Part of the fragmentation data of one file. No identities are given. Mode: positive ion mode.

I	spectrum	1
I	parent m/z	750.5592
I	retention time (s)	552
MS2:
m/z:88.1122 | intensity:999
m/z:184.0735 | intensity:432
m/z:186.0781 | intensity:188
m/z:185.0770 | intensity:187
m/z:187.0816 | intensity:33

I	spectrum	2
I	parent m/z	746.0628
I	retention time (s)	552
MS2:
m/z:184.0735 | intensity:999

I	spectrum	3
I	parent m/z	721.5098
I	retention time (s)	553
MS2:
m/z:184.0735 | intensity:999
m/z:185.0770 | intensity:114
m/z:59.0608 | intensity:31

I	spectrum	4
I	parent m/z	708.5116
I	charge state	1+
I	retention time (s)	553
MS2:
m/z:607.3875 | intensity:999
m/z:551.3250 | intensity:900
m/z:663.4495 | intensity:327
m/z:512.1777 | intensity:196
m/z:187.1724 | intensity:194
m/z:109.8419 | intensity:179
m/z:201.9525 | intensity:176

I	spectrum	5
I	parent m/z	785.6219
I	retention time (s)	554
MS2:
m/z:184.0734 | intensity:999
m/z:185.0768 | intensity:86
m/z:86.0964 | intensity:39

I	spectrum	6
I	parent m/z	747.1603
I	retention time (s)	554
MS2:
m/z:184.0734 | intensity:999
m/z:185.0769 | intensity:42

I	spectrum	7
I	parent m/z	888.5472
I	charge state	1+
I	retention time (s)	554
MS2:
m/z:709.5190 | intensity:999
m/z:768.5873 | intensity:912
m/z:184.0734 | intensity:661
m/z:86.0965 | intensity:218
m/z:563.5396 | intensity:164
m/z:239.1688 | intensity:106
m/z:563.3036 | intensity:100
m/z:518.3587 | intensity:91
m/z:107.8968 | intensity:91
m/z:96.0060 | intensity:81
m/z:97.9238 | intensity:81

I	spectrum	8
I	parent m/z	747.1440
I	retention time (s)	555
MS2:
m/z:184.0732 | intensity:999
m/z:185.0767 | intensity:49

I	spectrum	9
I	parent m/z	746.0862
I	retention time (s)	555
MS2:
m/z:184.0734 | intensity:999

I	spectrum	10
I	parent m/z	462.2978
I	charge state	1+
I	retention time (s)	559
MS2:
m/z:432.4098 | intensity:999
m/z:250.0512 | intensity:957
m/z:299.8391 | intensity:915
m/z:81.0022 | intensity:895
m/z:184.0573 | intensity:884
m/z:229.1156 | intensity:840
m/z:82.9892 | intensity:718

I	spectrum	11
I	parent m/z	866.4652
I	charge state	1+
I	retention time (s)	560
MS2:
m/z:184.0735 | intensity:999
m/z:746.5090 | intensity:310
m/z:185.0764 | intensity:101

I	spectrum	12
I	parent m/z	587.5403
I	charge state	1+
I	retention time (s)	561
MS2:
m/z:109.1013 | intensity:999
m/z:81.0699 | intensity:948
m/z:95.0856 | intensity:911
m/z:69.0700 | intensity:785
m/z:97.1014 | intensity:650
m/z:121.1008 | intensity:595
m/z:97.0648 | intensity:520
m/z:67.0545 | intensity:515
m/z:123.1174 | intensity:508
m/z:390.7015 | intensity:505
m/z:312.7248 | intensity:497
m/z:83.0858 | intensity:486
m/z:118.0244 | intensity:475
m/z:95.9061 | intensity:465
m/z:81.0334 | intensity:442
m/z:149.1333 | intensity:420
m/z:246.0704 | intensity:416
m/z:73.9714 | intensity:393

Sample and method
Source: Homo sapiens
Mass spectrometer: Thermo Q Exactive Orbitrap
Study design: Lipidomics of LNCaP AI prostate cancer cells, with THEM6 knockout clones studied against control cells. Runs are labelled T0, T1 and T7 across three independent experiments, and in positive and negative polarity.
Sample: method: positive polarity, reversed-phase C18; material: LNCaP AI cells; strain: LNCaP AI; extract: butanol-methanol (1:1); chromatography: Reversed phase; Acquity CSH C18 (100 x 2.1mm, 1.7um)
Study: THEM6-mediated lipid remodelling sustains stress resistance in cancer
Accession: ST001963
